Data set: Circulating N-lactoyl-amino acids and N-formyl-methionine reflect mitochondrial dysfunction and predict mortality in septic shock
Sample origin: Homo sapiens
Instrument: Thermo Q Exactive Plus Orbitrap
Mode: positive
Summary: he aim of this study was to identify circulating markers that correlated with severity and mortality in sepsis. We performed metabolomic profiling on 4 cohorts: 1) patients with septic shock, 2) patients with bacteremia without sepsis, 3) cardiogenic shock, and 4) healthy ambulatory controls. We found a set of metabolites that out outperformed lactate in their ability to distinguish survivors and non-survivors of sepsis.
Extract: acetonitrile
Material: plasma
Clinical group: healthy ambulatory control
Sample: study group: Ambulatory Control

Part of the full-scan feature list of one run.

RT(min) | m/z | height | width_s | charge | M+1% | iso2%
2.84 | 550.290 | 3.7e4 | 29 | - | - | -
2.86 | 85.028 | 1.2e5 | 14 | - | - | -
2.86 | 137.046 | 9.2e4 | 10 | - | - | -
2.88 | 140.082 | 1.7e5 | 14 | - | - | -
2.88 | 174.055 | 4.7e4 | 15 | - | - | -
2.90 | 224.029 | 3.1e5 | 20 | 1 | 10 | -
2.90 | 472.303 | 1.0e5 | 32 | - | - | -
2.90 | 486.111 | 5.8e4 | 20 | - | - | -
2.90 | 535.320 | 5.3e4 | 28 | - | - | -
2.93 | 245.186 | 1.7e5 | 21 | 1 | 13 | -
2.93 | 585.262 | 9.3e4 | 25 | 1 | 31 | -
2.93 | 464.129 | 8.3e4 | 19 | 1 | 26 | -
2.93 | 240.003 | 6.8e4 | 20 | - | - | -
2.93 | 267.074 | 5.3e4 | 20 | - | - | -
2.93 | 279.063 | 4.5e4 | 18 | - | - | -
2.93 | 140.959 | 3.7e4 | 19 | - | - | -
2.97 | 263.089 | 3.2e5 | 22 | 1 | 12 | -
2.97 | 156.015 | 7.2e4 | 11 | - | - | -
2.97 | 143.082 | 6.8e4 | 18 | - | - | -
2.97 | 386.124 | 6.3e4 | 23 | - | - | -
2.97 | 289.071 | 4.8e4 | 21 | - | - | -
2.99 | 241.105 | 8.1e5 | 15 | 1 | 10 | -
2.99 | 122.081 | 5.5e5 | 26 | - | - | -
2.99 | 305.086 | 3.7e5 | 10 | 1 | 12 | -
2.99 | 479.229 | 2.9e5 | 23 | 1 | 26 | 7
2.99 | 308.085 | 2.4e5 | 10 | 1 | 13 | -
2.99 | 173.079 | 2.3e5 | 10 | - | - | -
2.99 | 215.070 | 1.7e5 | 9 | - | - | -
2.99 | 324.059 | 1.6e5 | 10 | 1 | 11 | -
2.99 | 166.072 | 1.4e5 | 10 | - | - | -
2.99 | 321.060 | 1.4e5 | 11 | 1 | 17 | -
2.99 | 359.124 | 1.3e5 | 25 | 1 | 17 | -
2.99 | 286.103 | 1.2e5 | 13 | - | - | -
2.99 | 162.058 | 8.4e4 | 26 | - | - | -
2.99 | 263.102 | 6.2e4 | 8 | - | - | -
2.99 | 477.213 | 5.4e4 | 21 | - | - | -
2.99 | 288.088 | 5.4e4 | 24 | - | - | -
2.99 | 266.113 | 5.3e4 | 6 | - | - | -
2.99 | 214.073 | 5.1e4 | 9 | - | - | -
2.99 | 293.147 | 4.6e4 | 27 | - | - | -
2.99 | 375.098 | 4.5e4 | 24 | - | - | -
2.99 | 264.181 | 3.9e4 | 16 | - | - | -
2.99 | 334.138 | 3.9e4 | 23 | - | - | -
2.99 | 185.092 | 3.8e4 | 9 | - | - | -
2.99 | 473.307 | 3.4e4 | 30 | - | - | -
3.01 | 151.062 | 3.9e5 | 11 | 1 | 6 | -
3.01 | 283.104 | 1.8e5 | 11 | 1 | 11 | -
3.01 | 154.061 | 1.7e5 | 11 | - | - | -
3.01 | 341.157 | 1.6e5 | 10 | 1 | 12 | -
3.01 | 100.112 | 1.4e5 | 86 | - | - | -
3.01 | 430.162 | 4.6e4 | 23 | - | - | -
3.01 | 284.062 | 3.7e4 | 24 | - | - | -
3.03 | 136.062 | 2.1e5 | 13 | - | - | -
3.03 | 141.139 | 1.3e5 | 11 | - | - | -
3.03 | 257.079 | 1.2e5 | 15 | - | - | -
3.03 | 582.245 | 1.1e5 | 24 | - | - | -
3.03 | 583.756 | 8.9e4 | 14 | - | - | -
3.03 | 145.076 | 8.0e4 | 15 | - | - | -
3.03 | 190.972 | 8.0e4 | 16 | - | - | -
3.03 | 605.237 | 7.9e4 | 25 | 1 | 38 | -
3.03 | 312.126 | 4.7e4 | 13 | - | - | -
3.03 | 308.185 | 4.2e4 | 16 | - | - | -
3.03 | 356.243 | 3.8e4 | 15 | - | - | -
3.05 | 477.098 | 5.1e4 | 16 | - | - | -
3.05 | 281.096 | 4.6e4 | 8 | - | - | -
3.07 | 174.998 | 4.0e5 | 16 | 1 | 6 | 26
3.07 | 144.982 | 2.1e5 | 38 | - | - | -
3.07 | 334.155 | 1.1e5 | 6 | - | - | -
3.07 | 186.087 | 7.9e4 | 11 | - | - | -
3.07 | 144.987 | 5.2e4 | 14 | - | - | -
3.07 | 687.227 | 4.5e4 | 9 | - | - | -
3.07 | 500.179 | 3.6e4 | 14 | - | - | -
3.10 | 199.001 | 4.7e5 | 29 | 1 | 7 | 37
3.10 | 104.992 | 2.2e5 | 14 | - | - | -
3.10 | 269.126 | 1.7e5 | 6 | - | - | -
3.10 | 231.084 | 1.4e5 | 7 | - | - | -
3.10 | 451.007 | 5.2e4 | 11 | - | - | -
3.10 | 285.100 | 5.0e4 | 5 | - | - | -
3.10 | 279.132 | 4.6e4 | 10 | - | - | -
3.10 | 183.088 | 4.3e4 | 12 | - | - | -
3.12 | 295.066 | 7.6e5 | 5 | 1 | 11 | -
3.12 | 218.081 | 6.1e5 | 6 | 1 | 14 | -
3.12 | 305.197 | 6.0e5 | 6 | 1 | 18 | -
3.12 | 233.092 | 5.0e5 | 6 | 1 | 10 | -
3.12 | 174.103 | 3.6e5 | 7 | 1 | 10 | -
3.12 | 202.086 | 2.3e5 | 26 | - | - | -
3.12 | 181.010 | 2.2e5 | 5 | - | - | -
3.12 | 257.090 | 2.1e5 | 6 | - | - | -
3.12 | 371.146 | 1.9e5 | 5 | - | - | -
3.12 | 200.054 | 1.5e5 | 5 | - | - | -
3.12 | 234.100 | 1.4e5 | 6 | - | - | -
3.12 | 293.113 | 1.2e5 | 6 | - | - | -
3.12 | 160.025 | 1.0e5 | 5 | - | - | -
3.12 | 176.071 | 9.4e4 | 5 | - | - | -
3.12 | 157.975 | 7.3e4 | 26 | - | - | -
3.12 | 204.066 | 5.6e4 | 5 | - | - | -
3.12 | 158.060 | 4.9e4 | 6 | - | - | -
3.12 | 247.131 | 4.8e4 | 6 | - | - | -
3.12 | 641.214 | 3.7e4 | 16 | - | - | -
3.12 | 301.118 | 3.4e4 | 30 | - | - | -
3.12 | 249.087 | 3.4e4 | 5 | - | - | -
3.12 | 438.038 | 3.4e4 | 11 | - | - | -
3.14 | 267.009 | 9.2e4 | 10 | - | - | -
3.14 | 273.064 | 8.5e4 | 5 | - | - | -
3.14 | 499.080 | 6.3e4 | 11 | - | - | -
3.14 | 110.071 | 4.9e4 | 41 | - | - | -
3.14 | 343.029 | 4.3e4 | 4 | - | - | -
3.14 | 99.067 | 3.9e4 | 28 | - | - | -
3.16 | 180.066 | 5.8e5 | 22 | 1 | 9 | -
3.16 | 182.104 | 5.6e5 | 5 | - | - | -
3.16 | 105.034 | 5.3e5 | 22 | - | - | -
3.16 | 325.017 | 2.5e5 | 6 | - | - | -
3.16 | 273.084 | 2.4e5 | 6 | - | - | -
3.16 | 481.067 | 2.2e5 | 6 | - | - | -
3.16 | 118.065 | 1.9e5 | 11 | - | - | -
3.16 | 75.055 | 1.8e5 | 30 | - | - | -
3.16 | 195.099 | 1.8e5 | 5 | - | - | -
3.16 | 125.071 | 1.7e5 | 29 | - | - | -
3.16 | 190.050 | 1.5e5 | 22 | - | - | -
3.16 | 274.201 | 1.2e5 | 12 | - | - | -
3.16 | 146.060 | 1.0e5 | 10 | - | - | -
3.16 | 245.092 | 9.4e4 | 24 | - | - | -
3.16 | 147.065 | 8.3e4 | 18 | - | - | -
3.16 | 641.308 | 8.1e4 | 5 | - | - | -
3.16 | 101.060 | 8.1e4 | 19 | - | - | -
3.16 | 289.040 | 7.6e4 | 6 | - | - | -
3.16 | 170.060 | 7.5e4 | 25 | - | - | -
3.16 | 101.071 | 7.5e4 | 48 | - | - | -
3.16 | 219.123 | 7.2e4 | 18 | - | - | -
3.16 | 130.065 | 7.0e4 | 7 | - | - | -
3.16 | 129.055 | 6.4e4 | 18 | - | - | -
3.16 | 128.071 | 5.8e4 | 23 | - | - | -
3.16 | 226.069 | 5.5e4 | 5 | - | - | -
3.16 | 110.035 | 4.5e4 | 5 | - | - | -
3.16 | 181.061 | 4.2e4 | 9 | - | - | -
3.16 | 155.070 | 3.8e4 | 25 | - | - | -
3.18 | 80.948 | 6.0e5 | 12 | - | - | -
3.18 | 267.058 | 3.7e5 | 5 | - | - | -
3.18 | 257.113 | 3.3e5 | 6 | - | - | -
3.18 | 251.102 | 2.8e5 | 7 | - | - | -
3.18 | 82.945 | 1.8e5 | 17 | - | - | -
3.18 | 96.922 | 1.8e5 | 13 | - | - | -
3.18 | 337.142 | 1.4e5 | 7 | - | - | -
3.18 | 257.149 | 1.3e5 | 10 | - | - | -
3.18 | 224.100 | 1.1e5 | 11 | - | - | -
3.18 | 248.141 | 8.0e4 | 11 | - | - | -
3.18 | 364.142 | 6.1e4 | 6 | - | - | -
3.20 | 245.077 | 1.0e6 | 5 | - | - | -
3.20 | 333.246 | 4.6e5 | 12 | - | - | -
3.20 | 370.172 | 3.4e5 | 7 | - | - | -
3.20 | 360.203 | 3.1e5 | 5 | - | - | -
3.20 | 193.163 | 2.4e5 | 6 | - | - | -
3.22 | 177.075 | 1.2e5 | 6 | - | - | -
3.22 | 227.163 | 1.0e5 | 5 | - | - | -
3.23 | 227.135 | 5.6e5 | 5 | - | - | -
3.25 | 114.080 | 9.6e5 | 12 | - | - | -
3.25 | 152.022 | 5.8e5 | 9 | - | - | -
3.25 | 86.071 | 4.0e5 | 7 | - | - | -
3.25 | 113.406 | 3.8e5 | 10 | - | - | -
3.25 | 99.043 | 2.7e5 | 11 | - | - | -
3.25 | 208.133 | 2.2e5 | 8 | - | - | -
3.25 | 258.108 | 1.8e5 | 12 | - | - | -
3.25 | 71.048 | 1.4e5 | 8 | - | - | -
3.25 | 105.034 | 1.2e5 | 12 | - | - | -
3.25 | 488.279 | 9.8e4 | 9 | - | - | -
3.27 | 113.404 | 4.2e5 | 12 | - | - | -
3.27 | 114.733 | 4.1e5 | 8 | - | - | -
3.27 | 339.141 | 3.5e5 | 8 | - | - | -
3.27 | 371.167 | 3.4e5 | 9 | - | - | -
3.27 | 155.093 | 2.0e5 | 9 | - | - | -
3.27 | 213.134 | 2.0e5 | 7 | - | - | -
3.27 | 302.196 | 1.5e5 | 9 | - | - | -
3.27 | 226.082 | 1.4e5 | 14 | - | - | -
3.29 | 279.131 | 2.0e5 | 6 | - | - | -
3.29 | 72.044 | 9.7e4 | 14 | - | - | -
3.31 | 112.050 | 3.3e5 | 12 | - | - | -
3.31 | 230.140 | 7.1e4 | 78 | - | - | -
3.33 | 79.227 | 8.4e4 | 6 | - | - | -
3.35 | 114.027 | 4.0e5 | 5 | - | - | -
3.35 | 330.227 | 1.5e5 | 15 | - | - | -
3.35 | 79.006 | 8.3e4 | 8 | - | - | -
3.37 | 115.073 | 4.3e5 | 12 | - | - | -
3.37 | 111.055 | 1.8e5 | 34 | - | - | -
3.39 | 124.087 | 3.7e5 | 61 | - | - | -
3.39 | 312.130 | 2.4e5 | 9 | - | - | -
3.39 | 272.186 | 1.0e5 | 9 | - | - | -
3.39 | 130.159 | 7.8e4 | 69 | - | - | -
3.39 | 243.127 | 6.4e4 | 9 | - | - | -
3.41 | 115.050 | 7.2e5 | 6 | - | - | -
3.41 | 241.107 | 1.7e5 | 11 | - | - | -
3.41 | 142.086 | 1.3e5 | 9 | - | - | -
3.41 | 240.071 | 1.2e5 | 19 | - | - | -
3.41 | 180.088 | 8.1e4 | 5 | - | - | -
3.41 | 133.050 | 5.9e4 | 6 | - | - | -
3.41 | 220.137 | 3.5e4 | 5 | - | - | -
3.43 | 247.092 | 9.2e5 | 9 | 1 | 11 | -
3.43 | 160.133 | 6.7e5 | 9 | 1 | 8 | -
3.43 | 137.071 | 1.8e5 | 36 | - | - | -
3.43 | 585.270 | 1.7e5 | 7 | 1 | 36 | -
3.43 | 229.082 | 1.2e5 | 7 | - | - | -
3.43 | 122.096 | 1.1e5 | 14 | - | - | -
3.43 | 155.081 | 7.8e4 | 10 | - | - | -
3.43 | 158.092 | 7.5e4 | 9 | - | - | -
3.43 | 248.128 | 7.2e4 | 7 | - | - | -
3.43 | 210.134 | 6.7e4 | 7 | - | - | -
3.43 | 526.313 | 6.5e4 | 7 | - | - | -
3.43 | 157.061 | 5.8e4 | 6 | - | - | -
3.43 | 211.071 | 5.0e4 | 7 | - | - | -
3.43 | 175.054 | 4.9e4 | 6 | - | - | -
3.43 | 97.028 | 3.6e4 | 13 | - | - | -
3.45 | 100.112 | 7.1e5 | 5 | - | - | -
3.45 | 114.128 | 3.3e5 | 9 | - | - | -
3.45 | 255.080 | 2.2e5 | 5 | - | - | -
3.45 | 257.149 | 1.5e5 | 9 | 1 | 19 | -
3.45 | 159.051 | 1.2e5 | 9 | - | - | -
3.45 | 79.672 | 7.1e4 | 10 | - | - | -
3.45 | 152.057 | 5.9e4 | 6 | - | - | -
3.45 | 318.227 | 5.5e4 | 9 | - | - | -
3.47 | 271.092 | 6.4e5 | 10 | 1 | 13 | -
3.47 | 125.164 | 4.9e5 | 5 | - | - | -
3.47 | 179.147 | 1.3e5 | 5 | - | - | -
3.47 | 139.050 | 1.0e5 | 13 | - | - | -
3.47 | 87.092 | 4.5e4 | 10 | - | - | -
3.47 | 119.126 | 4.2e4 | 24 | - | - | -
3.49 | 665.245 | 1.9e5 | 8 | 1 | 34 | -
3.49 | 194.037 | 1.2e5 | 4 | - | - | -
3.52 | 603.293 | 2.5e5 | 6 | 1 | 30 | -
3.52 | 621.303 | 1.4e5 | 6 | 1 | 34 | -
3.52 | 120.011 | 1.2e5 | 27 | - | - | -
3.52 | 247.133 | 1.1e5 | 13 | - | - | -
3.52 | 143.082 | 8.4e4 | 11 | - | - | -
3.52 | 211.063 | 7.6e4 | 5 | - | - | -
3.52 | 361.273 | 4.5e4 | 9 | - | - | -
3.52 | 583.324 | 4.3e4 | 8 | - | - | -
3.54 | 377.146 | 1.0e5 | 9 | - | - | -
3.54 | 133.032 | 9.7e4 | 9 | - | - | -
3.54 | 638.330 | 5.1e4 | 5 | - | - | -
3.54 | 343.041 | 3.6e4 | 18 | - | - | -
3.56 | 150.113 | 9.5e5 | 6 | 1 | 7 | -
3.56 | 163.042 | 4.4e5 | 9 | 1 | 7 | -
3.56 | 126.066 | 3.3e5 | 6 | - | - | -
3.56 | 154.072 | 2.2e5 | 10 | - | - | -
3.56 | 298.115 | 1.5e5 | 9 | - | - | -
3.56 | 102.128 | 1.4e5 | 9 | - | - | -
3.56 | 258.170 | 1.3e5 | 10 | - | - | -
3.56 | 78.784 | 8.0e4 | 13 | - | - | -
3.56 | 597.303 | 6.8e4 | 5 | - | - | -
3.56 | 285.027 | 5.8e4 | 8 | - | - | -
3.56 | 207.049 | 5.1e4 | 9 | - | - | -
3.56 | 142.061 | 5.0e4 | 31 | - | - | -
3.56 | 416.316 | 5.0e4 | 8 | - | - | -
3.56 | 254.124 | 3.7e4 | 8 | - | - | -
3.58 | 158.118 | 2.0e5 | 9 | - | - | -
3.58 | 579.293 | 8.1e4 | 6 | - | - | -
3.58 | 112.112 | 6.1e4 | 8 | - | - | -
3.58 | 449.047 | 6.0e4 | 14 | - | - | -
3.58 | 192.069 | 5.9e4 | 14 | - | - | -
3.58 | 366.548 | 3.8e4 | 18 | - | - | -
3.60 | 344.041 | 2.7e5 | 20 | - | - | -
3.60 | 112.051 | 2.6e5 | 8 | - | - | -
3.60 | 197.129 | 1.5e5 | 9 | - | - | -
3.60 | 158.081 | 1.4e5 | 18 | - | - | -
3.60 | 227.175 | 1.3e5 | 8 | - | - | -
3.60 | 341.045 | 1.1e5 | 16 | - | - | -
3.60 | 365.550 | 6.2e4 | 11 | - | - | -
3.60 | 715.091 | 5.4e4 | 14 | - | - | -
3.60 | 713.094 | 5.4e4 | 11 | - | - | -
3.60 | 182.067 | 4.5e4 | 6 | - | - | -
3.60 | 346.038 | 3.8e4 | 19 | - | - | -
3.60 | 713.567 | 3.6e4 | 14 | - | - | -
3.62 | 245.150 | 3.4e5 | 6 | 1 | 12 | -
3.62 | 219.076 | 2.7e5 | 15 | 1 | 11 | -
3.62 | 234.040 | 6.4e4 | 21 | - | - | -
3.62 | 83.049 | 5.0e4 | 19 | - | - | -
3.62 | 129.055 | 4.6e4 | 15 | - | - | -
3.62 | 259.104 | 4.5e4 | 9 | - | - | -
3.64 | 243.134 | 8.8e5 | 7 | 1 | 12 | -
3.64 | 177.102 | 4.2e5 | 5 | - | - | -
3.64 | 175.087 | 1.1e5 | 5 | - | - | -
3.64 | 141.999 | 8.6e4 | 10 | - | - | -
3.64 | 88.064 | 6.9e4 | 24 | - | - | -
3.64 | 271.227 | 5.8e4 | 18 | - | - | -
3.64 | 549.064 | 5.0e4 | 20 | - | - | -
3.64 | 196.067 | 4.8e4 | 20 | - | - | -
3.64 | 310.550 | 4.2e4 | 14 | - | - | -
3.64 | 821.070 | 4.0e4 | 18 | - | - | -
3.66 | 179.041 | 9.2e5 | 20 | - | - | -
3.66 | 84.044 | 8.2e5 | 6 | - | - | -
3.66 | 129.066 | 5.8e5 | 6 | 1 | 8 | -
3.66 | 247.108 | 5.5e5 | 5 | - | - | -
3.66 | 287.044 | 5.1e5 | 19 | - | - | -
3.66 | 147.076 | 5.0e5 | 6 | - | - | -
3.66 | 389.056 | 4.8e5 | 19 | - | - | -
3.66 | 136.076 | 3.2e5 | 6 | - | - | -
3.66 | 181.038 | 3.0e5 | 18 | - | - | -
3.66 | 550.062 | 2.4e5 | 22 | - | - | -
3.66 | 83.060 | 2.4e5 | 32 | - | - | -
3.66 | 478.197 | 2.2e5 | 11 | 1 | 22 | -
3.66 | 148.043 | 2.1e5 | 6 | - | - | -
3.66 | 124.039 | 1.6e5 | 20 | - | - | -
3.66 | 447.051 | 1.5e5 | 15 | - | - | -
3.66 | 283.008 | 1.4e5 | 9 | - | - | -
3.66 | 285.006 | 1.4e5 | 9 | - | - | -
3.66 | 171.076 | 1.4e5 | 6 | - | - | -
3.66 | 872.076 | 1.2e5 | 13 | - | - | -
3.66 | 337.051 | 1.2e5 | 15 | - | - | -
3.66 | 332.243 | 9.4e4 | 9 | - | - | -
3.66 | 419.552 | 9.3e4 | 18 | - | - | -
3.66 | 141.066 | 8.6e4 | 20 | - | - | -
3.66 | 235.108 | 8.6e4 | 7 | - | - | -
3.66 | 871.078 | 8.1e4 | 20 | - | - | -
3.66 | 147.065 | 8.0e4 | 14 | - | - | -
3.66 | 153.066 | 7.3e4 | 47 | - | - | -
3.66 | 207.113 | 7.3e4 | 9 | - | - | -
3.66 | 392.050 | 7.1e4 | 15 | - | - | -
3.66 | 170.045 | 7.1e4 | 5 | - | - | -
3.66 | 611.053 | 7.0e4 | 5 | - | - | -
3.66 | 312.547 | 5.6e4 | 19 | - | - | -
3.66 | 420.550 | 5.5e4 | 14 | - | - | -
3.66 | 394.047 | 5.4e4 | 18 | - | - | -
3.66 | 71.037 | 5.2e4 | 18 | - | - | -
3.66 | 714.566 | 4.9e4 | 11 | 1 | 67 | 79
3.66 | 819.072 | 4.7e4 | 14 | - | - | -
3.66 | 870.079 | 4.5e4 | 6 | - | - | -
3.66 | 443.057 | 4.3e4 | 13 | - | - | -
3.66 | 712.567 | 3.7e4 | 18 | - | - | -
3.66 | 502.051 | 3.5e4 | 18 | - | - | -
3.68 | 499.056 | 1.0e6 | 13 | - | - | -
3.68 | 391.053 | 9.9e5 | 20 | - | - | -
3.68 | 393.050 | 9.7e5 | 19 | - | - | -
3.68 | 177.044 | 9.2e5 | 19 | - | - | -
3.68 | 280.154 | 8.8e5 | 9 | 1 | 16 | -
3.68 | 497.059 | 8.7e5 | 11 | - | - | -
3.68 | 91.054 | 8.7e5 | 5 | 1 | 9 | -
3.68 | 285.047 | 7.5e5 | 20 | - | - | -
3.68 | 248.092 | 7.4e5 | 5 | 1 | 14 | -
3.68 | 501.054 | 7.3e5 | 13 | - | - | -
3.68 | 442.059 | 6.6e5 | 20 | - | - | -
3.68 | 100.051 | 6.0e5 | 10 | 1 | 4 | 19
3.68 | 707.076 | 5.8e5 | 22 | 1 | 8 | -
3.68 | 319.165 | 5.2e5 | 9 | 1 | 18 | -
3.68 | 552.060 | 5.1e5 | 21 | - | - | -
3.68 | 395.047 | 5.1e5 | 19 | - | - | -
3.68 | 450.048 | 4.9e5 | 19 | - | - | -
3.68 | 173.071 | 4.8e5 | 6 | 1 | 10 | -
3.68 | 199.083 | 4.7e5 | 11 | - | - | -
3.68 | 127.050 | 4.7e5 | 10 | 1 | 11 | -
3.68 | 283.050 | 4.6e5 | 18 | - | - | -
3.68 | 553.058 | 4.4e5 | 19 | - | - | -
3.68 | 554.057 | 4.2e5 | 19 | 1 | 57 | 39
3.68 | 716.061 | 4.1e5 | 22 | - | - | -
3.68 | 503.050 | 4.1e5 | 13 | - | - | -
3.68 | 158.154 | 3.3e5 | 5 | - | - | -
3.68 | 721.055 | 3.2e5 | 21 | - | - | -
3.68 | 114.055 | 3.2e5 | 15 | - | - | -
3.68 | 495.062 | 3.2e5 | 13 | - | - | -
3.68 | 79.228 | 3.0e5 | 20 | - | - | -
3.68 | 551.061 | 2.7e5 | 19 | - | - | -
3.68 | 79.006 | 2.5e5 | 20 | - | - | -
3.68 | 79.450 | 2.2e5 | 20 | - | - | -
3.68 | 605.061 | 2.2e5 | 14 | - | - | -
3.68 | 339.048 | 2.1e5 | 15 | - | - | -
3.68 | 266.116 | 2.1e5 | 5 | - | - | -
3.68 | 607.059 | 2.0e5 | 25 | - | - | -
3.68 | 660.063 | 2.0e5 | 13 | - | - | -
3.68 | 658.066 | 1.9e5 | 25 | - | - | -
3.68 | 445.054 | 1.6e5 | 14 | - | - | -
3.68 | 397.044 | 1.6e5 | 19 | - | - | -
3.68 | 128.046 | 1.6e5 | 10 | - | - | -
3.68 | 662.061 | 1.6e5 | 11 | - | - | -
3.68 | 232.043 | 1.5e5 | 21 | - | - | -
3.68 | 304.129 | 1.4e5 | 5 | - | - | -
3.68 | 452.045 | 1.4e5 | 16 | - | - | -
3.68 | 289.041 | 1.4e5 | 21 | - | - | -
3.68 | 873.075 | 1.2e5 | 15 | - | - | -
3.68 | 98.060 | 1.2e5 | 15 | - | - | -
3.68 | 505.047 | 1.2e5 | 15 | - | - | -
3.68 | 874.074 | 1.2e5 | 21 | 1 | 86 | 62
3.68 | 79.672 | 1.2e5 | 11 | - | - | -
3.68 | 78.784 | 1.1e5 | 7 | - | - | -
3.68 | 205.064 | 1.1e5 | 6 | - | - | -
3.68 | 656.069 | 1.1e5 | 15 | - | - | -
3.68 | 230.046 | 1.1e5 | 24 | - | - | -
3.68 | 603.064 | 1.1e5 | 22 | - | - | -
3.68 | 609.055 | 1.1e5 | 22 | - | - | -
3.68 | 418.553 | 9.6e4 | 16 | - | - | -
3.68 | 664.057 | 9.4e4 | 7 | - | - | -
3.68 | 100.039 | 9.2e4 | 14 | - | - | -
3.68 | 723.052 | 8.9e4 | 21 | - | - | -
3.68 | 311.548 | 7.8e4 | 13 | - | - | -
3.68 | 113.107 | 7.8e4 | 7 | - | - | -
3.68 | 302.122 | 7.2e4 | 11 | - | - | -
3.68 | 90.055 | 7.0e4 | 21 | - | - | -
3.68 | 417.554 | 6.9e4 | 14 | - | - | -
3.68 | 219.113 | 6.4e4 | 5 | - | - | -
3.68 | 364.552 | 6.2e4 | 11 | - | - | -
3.68 | 301.139 | 5.6e4 | 10 | - | - | -
3.68 | 93.065 | 5.2e4 | 21 | - | - | -
3.68 | 131.082 | 5.1e4 | 16 | - | - | -
3.68 | 145.061 | 5.1e4 | 9 | - | - | -
